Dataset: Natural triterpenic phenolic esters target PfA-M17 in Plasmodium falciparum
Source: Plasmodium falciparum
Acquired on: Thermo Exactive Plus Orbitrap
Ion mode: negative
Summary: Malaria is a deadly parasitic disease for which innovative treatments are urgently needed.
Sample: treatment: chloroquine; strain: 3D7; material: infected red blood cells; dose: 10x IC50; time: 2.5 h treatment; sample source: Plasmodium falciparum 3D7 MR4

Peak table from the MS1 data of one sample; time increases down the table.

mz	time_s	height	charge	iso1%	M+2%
275.201	644	1.1e6	-	-	-
310.168	644	9.3e5	-	-	-
217.002	644	2.0e6	-	-	-
185.042	644	1.9e6	-	-	-
242.175	644	9.1e5	1	15	-
390.285	644	8.5e5	-	-	-
429.368	644	7.1e5	1	28	-
155.001	644	4.9e5	-	-	-
123.021	644	4.8e5	-	-	-
378.186	644	4.3e5	-	-	-
276.198	645	4.7e6	1	14	-
274.201	645	1.0e6	-	-	-
217.002	647	1.9e6	-	-	-
260.113	650	4.5e5	-	-	-
177.076	651	2.5e6	-	-	-
350.101	654	4.9e5	1	13	-
184.061	655	1.0e6	1	8	-
259.129	656	1.4e6	-	-	-
369.020	657	1.4e6	1	13	-
695.084	658	2.1e6	1	22	5
259.129	658	1.9e6	-	-	-
717.066	658	6.6e5	1	21	-
445.015	658	6.5e5	1	12	-
348.036	658	4.3e5	-	-	-
710.095	658	4.9e5	1	24	-
262.165	661	5.5e5	-	-	-
177.076	664	3.3e6	-	-	-
177.076	665	3.4e6	-	-	-
216.159	665	1.2e6	1	12	-
181.009	665	7.7e5	-	-	-
200.165	666	2.5e6	-	-	-
127.001	666	4.9e5	-	-	-
209.058	670	1.6e6	-	-	-
337.043	670	1.2e6	1	10	-
529.240	670	5.3e5	1	29	-
129.055	670	1.0e6	1	6	-
219.086	671	1.4e6	-	-	-
295.092	672	6.8e5	1	14	-
174.113	672	5.6e5	-	-	-
172.097	672	1.8e6	-	-	-
214.178	672	8.2e5	-	-	-
173.129	672	7.8e5	1	11	-
177.076	673	4.3e6	-	-	-
232.118	673	2.6e6	-	-	-
388.269	674	1.4e6	1	22	-
228.196	675	8.4e5	1	15	-
209.058	676	2.1e6	-	-	-
131.034	676	4.4e5	-	-	-
218.139	676	4.2e6	-	-	-
158.024	677	3.3e6	2	10	-
213.037	677	5.1e5	1	9	-
209.058	678	1.8e6	-	-	-
429.368	678	4.4e5	-	-	-
339.038	678	3.1e6	1	9	5
237.090	678	7.6e5	-	-	-
128.951	678	5.8e5	-	-	-
387.285	679	5.2e5	-	-	-
373.306	679	9.8e5	1	22	-
208.074	679	4.8e5	-	-	-
171.066	680	5.5e5	-	-	-
172.900	681	2.5e6	-	-	-
423.151	681	8.5e5	1	20	-
195.032	681	2.6e6	1	6	5
117.055	682	1.3e6	1	6	-
114.092	682	7.4e5	1	7	-
516.216	682	6.0e5	2	48	-
218.139	683	4.8e6	-	-	-
172.900	683	4.1e6	1	2	94
158.118	683	3.3e6	-	-	-
321.048	683	5.2e5	1	11	-
117.928	683	4.5e5	-	-	-
116.928	683	3.6e6	-	-	-
130.944	683	2.2e6	-	-	-
199.000	683	1.1e6	1	5	-
160.935	683	5.9e5	-	-	-
215.183	685	4.4e6	-	-	-
116.928	685	3.2e6	-	-	-
294.254	685	1.5e6	1	18	-
172.097	686	2.3e6	-	-	-
341.316	686	6.3e5	1	21	-
219.086	687	1.2e6	-	-	-
172.097	688	2.2e6	-	-	-
136.076	688	7.2e5	1	8	-
321.058	688	5.6e5	-	-	-
282.206	688	5.0e5	1	17	-
343.040	688	1.6e6	1	9	-
428.057	688	6.8e5	1	13	-
608.099	688	5.9e5	1	17	-
341.024	688	5.0e5	1	9	-
693.116	688	5.0e5	1	22	-
169.047	689	2.3e6	-	-	-
242.175	689	7.6e5	1	16	-
330.227	689	4.7e5	1	20	-
117.019	689	1.9e6	-	-	-
276.217	689	6.0e5	1	19	-
261.078	690	3.3e6	1	14	33
329.082	690	6.7e5	1	16	60
248.032	690	4.2e6	1	10	1
230.021	690	6.2e5	-	-	-
540.204	690	5.4e5	1	23	-
